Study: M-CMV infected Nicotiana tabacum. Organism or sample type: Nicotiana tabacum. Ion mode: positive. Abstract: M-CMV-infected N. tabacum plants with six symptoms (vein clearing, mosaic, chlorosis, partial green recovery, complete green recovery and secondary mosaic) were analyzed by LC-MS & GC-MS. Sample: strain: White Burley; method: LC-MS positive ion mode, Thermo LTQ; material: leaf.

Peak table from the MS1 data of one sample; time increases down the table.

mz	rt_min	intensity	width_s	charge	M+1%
293.2	3.26	1.4e4	3	-	-
638.3	3.26	1.2e4	3	-	-
569.1	3.26	1.2e4	3	1	48
423.2	3.27	2.1e4	4	1	39
497.4	3.27	1.8e4	3	-	-
221.1	3.27	1.6e4	5	-	-
484.9	3.27	1.5e4	3	-	-
579.3	3.27	1.3e4	2	-	-
351.2	3.27	1.3e4	5	-	-
520.4	3.27	5.2e4	2	1	31
630.8	3.27	4.0e4	2	1	23
226.2	3.27	3.1e4	5	-	-
945.5	3.27	1.6e4	4	1	89
228.1	3.27	1.4e4	5	-	-
540.2	3.28	5.7e4	2	1	29
685.6	3.28	1.8e4	6	-	-
487.3	3.28	1.8e4	3	1	47
500.1	3.28	1.6e4	3	-	-
545.5	3.28	1.6e4	2	-	-
999.7	3.28	1.2e4	2	-	-
240.1	3.29	4.4e4	2	-	-
296.2	3.29	4.2e4	3	1	33
404.1	3.29	3.6e4	2	-	-
268.2	3.29	2.7e4	4	-	-
257.1	3.29	2.1e4	2	-	-
486.9	3.29	1.8e4	4	-	-
458.6	3.29	6.7e4	3	-	-
250.2	3.29	2.9e4	3	-	-
341.3	3.29	2.1e4	2	-	-
264.2	3.29	1.4e4	3	-	-
511.0	3.29	1.3e4	4	-	-
644.1	3.30	3.0e4	2	1	31
481.3	3.30	1.2e4	3	-	-
649.4	3.30	1.2e4	3	1	55
503.1	3.31	1.8e4	4	-	-
510.0	3.31	1.4e4	3	-	-
295.5	3.31	4.9e4	6	-	-
247.2	3.31	4.2e4	2	-	-
224.2	3.31	3.2e4	4	-	-
503.5	3.31	1.6e4	5	-	-
518.3	3.31	1.6e4	5	-	-
313.3	3.31	1.4e4	4	-	-
451.5	3.31	1.2e4	4	-	-
362.3	3.31	1.2e4	5	-	-
378.2	3.31	1.2e4	2	-	-
374.2	3.32	5.1e4	2	1	19
390.6	3.32	2.8e4	6	-	-
222.1	3.32	2.0e4	4	-	-
463.4	3.32	1.9e4	3	-	-
464.5	3.32	1.7e4	2	1	36
578.7	3.32	1.3e4	6	-	-
103.1	3.32	1.2e4	21	-	-
641.0	3.33	2.8e4	2	-	-
436.2	3.33	1.5e4	4	-	-
663.2	3.34	4.9e4	2	1	35
337.3	3.34	3.4e4	4	-	-
365.3	3.34	1.3e4	5	-	-
295.2	3.34	2.8e4	4	-	-
302.2	3.35	5.2e4	4	-	-
686.3	3.35	2.6e4	2	-	-
720.7	3.35	2.6e4	4	1	55
712.6	3.35	2.2e4	2	1	47
364.4	3.35	1.6e4	4	-	-
710.6	3.35	1.6e4	2	1	67
722.3	3.35	1.2e4	2	1	32
223.1	3.36	2.1e4	18	-	-
315.2	3.36	1.8e4	2	-	-
316.3	3.36	1.7e4	2	-	-
100.0	3.36	1.3e4	12	-	-
128.1	3.36	1.2e4	9	-	-
307.2	3.37	4.2e4	4	1	24
642.2	3.37	2.4e4	2	1	34
86.3	3.37	2.4e4	10	-	-
294.3	3.37	2.1e4	9	-	-
111.0	3.37	1.3e4	9	-	-
387.1	3.37	2.7e4	2	-	-
406.2	3.37	2.4e4	4	-	-
129.1	3.37	2.2e4	17	-	-
815.5	3.37	1.3e4	3	-	-
564.5	3.38	3.9e4	2	1	26
229.1	3.38	2.7e4	2	-	-
262.2	3.38	1.9e4	3	-	-
268.1	3.38	1.8e4	3	-	-
273.2	3.38	1.4e4	4	-	-
407.1	3.38	1.3e4	4	-	-
471.3	3.38	1.3e4	1	-	-
343.2	3.39	6.3e4	3	-	-
411.4	3.39	3.0e4	3	-	-
230.1	3.39	1.5e4	5	-	-
340.2	3.39	1.4e4	4	-	-
257.2	3.39	1.3e4	3	-	-
430.2	3.39	2.3e4	2	-	-
412.5	3.39	2.2e4	4	-	-
458.2	3.39	2.1e4	4	-	-
720.2	3.39	1.9e4	4	-	-
426.4	3.39	1.3e4	3	-	-
161.0	3.40	3.1e4	33	-	-
519.2	3.40	3.0e4	3	-	-
431.3	3.40	1.7e4	4	-	-
543.3	3.40	1.7e4	2	-	-
